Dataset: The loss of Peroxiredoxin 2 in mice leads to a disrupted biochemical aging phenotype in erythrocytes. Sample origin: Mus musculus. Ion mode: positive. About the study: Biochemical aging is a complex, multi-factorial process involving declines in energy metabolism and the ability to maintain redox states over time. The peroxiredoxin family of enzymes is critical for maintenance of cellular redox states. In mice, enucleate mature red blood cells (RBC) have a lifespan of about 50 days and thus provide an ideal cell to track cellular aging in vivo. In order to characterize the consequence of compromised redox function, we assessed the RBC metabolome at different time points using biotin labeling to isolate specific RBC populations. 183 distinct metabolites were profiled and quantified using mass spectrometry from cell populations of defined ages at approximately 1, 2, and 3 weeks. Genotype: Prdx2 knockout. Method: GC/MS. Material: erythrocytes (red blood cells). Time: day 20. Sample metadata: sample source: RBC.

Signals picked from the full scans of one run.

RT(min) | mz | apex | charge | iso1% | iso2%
13.53 | 132.6 | 1.1e5 | - | - | -
13.53 | 93.1 | 8.4e4 | - | - | -
13.54 | 135.1 | 6.6e4 | - | - | -
13.54 | 148.2 | 9.5e4 | - | - | -
13.55 | 117.0 | 8.2e4 | - | - | -
13.56 | 341.5 | 8.4e4 | - | - | -
13.56 | 206.5 | 1.6e5 | - | - | -
13.57 | 280.6 | 1.1e5 | - | - | -
13.57 | 429.2 | 8.0e4 | - | - | -
13.58 | 342.1 | 7.6e4 | - | - | -
13.58 | 265.1 | 6.6e4 | - | - | -
13.59 | 74.5 | 6.7e4 | - | - | -
13.59 | 221.2 | 1.1e5 | 1 | 27 | -
13.60 | 267.1 | 1.1e5 | - | - | -
13.60 | 355.1 | 7.3e4 | - | - | -
13.60 | 190.7 | 8.1e4 | - | - | -
13.60 | 59.0 | 6.9e4 | - | - | -
13.60 | 220.7 | 6.4e4 | - | - | -
13.62 | 203.0 | 9.3e4 | - | - | -
13.62 | 96.1 | 1.2e5 | - | - | -
13.63 | 191.1 | 1.7e5 | - | - | -
13.63 | 205.2 | 9.6e4 | - | - | -
13.63 | 340.6 | 9.2e4 | - | - | -
13.65 | 205.8 | 8.5e4 | - | - | -
13.65 | 192.1 | 7.0e4 | - | - | -
13.65 | 163.1 | 6.5e4 | - | - | -
13.65 | 429.2 | 7.8e4 | - | - | -
13.66 | 96.1 | 1.4e5 | - | - | -
13.68 | 149.1 | 7.6e4 | - | - | -
13.68 | 280.4 | 8.1e4 | - | - | -
13.69 | 377.3 | 7.0e4 | - | - | -
13.70 | 117.2 | 6.8e4 | - | - | -
13.70 | 315.0 | 8.1e4 | - | - | -
13.70 | 95.2 | 6.5e4 | - | - | -
13.70 | 282.2 | 1.4e5 | - | - | -
13.70 | 72.3 | 1.3e5 | - | - | -
13.71 | 135.1 | 7.6e4 | - | - | -
13.72 | 96.4 | 1.1e5 | - | - | -
13.72 | 341.8 | 9.2e4 | - | - | -
13.72 | 146.2 | 6.3e4 | - | - | -
13.73 | 206.4 | 2.2e5 | - | - | -
13.73 | 399.3 | 7.9e4 | - | - | -
13.73 | 220.8 | 7.1e4 | - | - | -
13.73 | 179.2 | 6.6e4 | - | - | -
13.74 | 133.2 | 1.1e5 | - | - | -
13.75 | 190.5 | 6.6e4 | - | - | -
13.76 | 206.1 | 1.1e5 | - | - | -
13.76 | 192.2 | 7.0e4 | - | - | -
13.78 | 206.3 | 1.7e5 | - | - | -
13.80 | 146.7 | 1.6e5 | - | - | -
13.80 | 71.3 | 7.3e4 | - | - | -
13.80 | 96.5 | 6.7e4 | - | - | -
13.81 | 193.1 | 1.3e5 | - | - | -
13.82 | 311.3 | 1.4e5 | - | - | -
13.82 | 326.6 | 7.0e4 | - | - | -
13.82 | 93.1 | 6.5e4 | - | - | -
13.82 | 342.1 | 9.3e4 | - | - | -
13.83 | 265.2 | 9.1e4 | - | - | -
13.83 | 280.7 | 2.1e5 | - | - | -
13.83 | 312.4 | 6.3e4 | - | - | -
13.84 | 77.1 | 9.7e4 | - | - | -
13.84 | 129.1 | 8.2e4 | - | - | -
13.84 | 55.1 | 7.2e4 | - | - | -
13.84 | 59.1 | 6.6e4 | - | - | -
13.84 | 283.3 | 2.4e5 | 1 | 26 | 12
13.85 | 69.0 | 1.1e5 | - | - | -
13.85 | 131.2 | 9.9e4 | - | - | -
13.85 | 71.8 | 6.6e4 | - | - | -
13.85 | 134.3 | 6.3e4 | - | - | -
13.86 | 280.2 | 6.8e4 | - | - | -
13.87 | 119.0 | 6.6e4 | - | - | -
13.88 | 299.2 | 9.1e4 | - | - | -
13.88 | 57.2 | 8.5e4 | - | - | -
13.88 | 117.0 | 8.0e4 | - | - | -
13.90 | 204.8 | 9.3e4 | - | - | -
13.90 | 77.0 | 7.3e4 | - | - | -
13.90 | 221.2 | 1.7e5 | 1 | 20 | -
13.90 | 149.1 | 1.0e5 | - | - | -
13.91 | 341.9 | 1.0e5 | - | - | -
13.91 | 326.2 | 7.1e4 | - | - | -
13.91 | 309.3 | 8.2e4 | - | - | -
13.91 | 133.4 | 7.6e4 | - | - | -
13.92 | 97.0 | 7.1e4 | - | - | -
13.92 | 135.3 | 6.8e4 | - | - | -
13.92 | 145.4 | 8.0e4 | - | - | -
13.92 | 70.8 | 8.0e4 | - | - | -
13.92 | 203.6 | 6.3e4 | - | - | -
13.93 | 206.2 | 1.5e5 | - | - | -
13.93 | 355.1 | 1.3e5 | - | - | -
13.93 | 430.4 | 6.6e4 | - | - | -
13.93 | 119.1 | 8.0e4 | - | - | -
13.94 | 266.6 | 9.6e4 | - | - | -
13.94 | 146.3 | 8.6e4 | - | - | -
13.94 | 356.1 | 7.7e4 | - | - | -
13.94 | 95.4 | 6.7e4 | - | - | -
13.94 | 97.3 | 6.9e4 | - | - | -
13.95 | 220.7 | 6.4e4 | - | - | -
13.95 | 132.8 | 1.1e5 | - | - | -
13.95 | 340.6 | 7.3e4 | - | - | -
13.96 | 72.4 | 2.7e5 | - | - | -
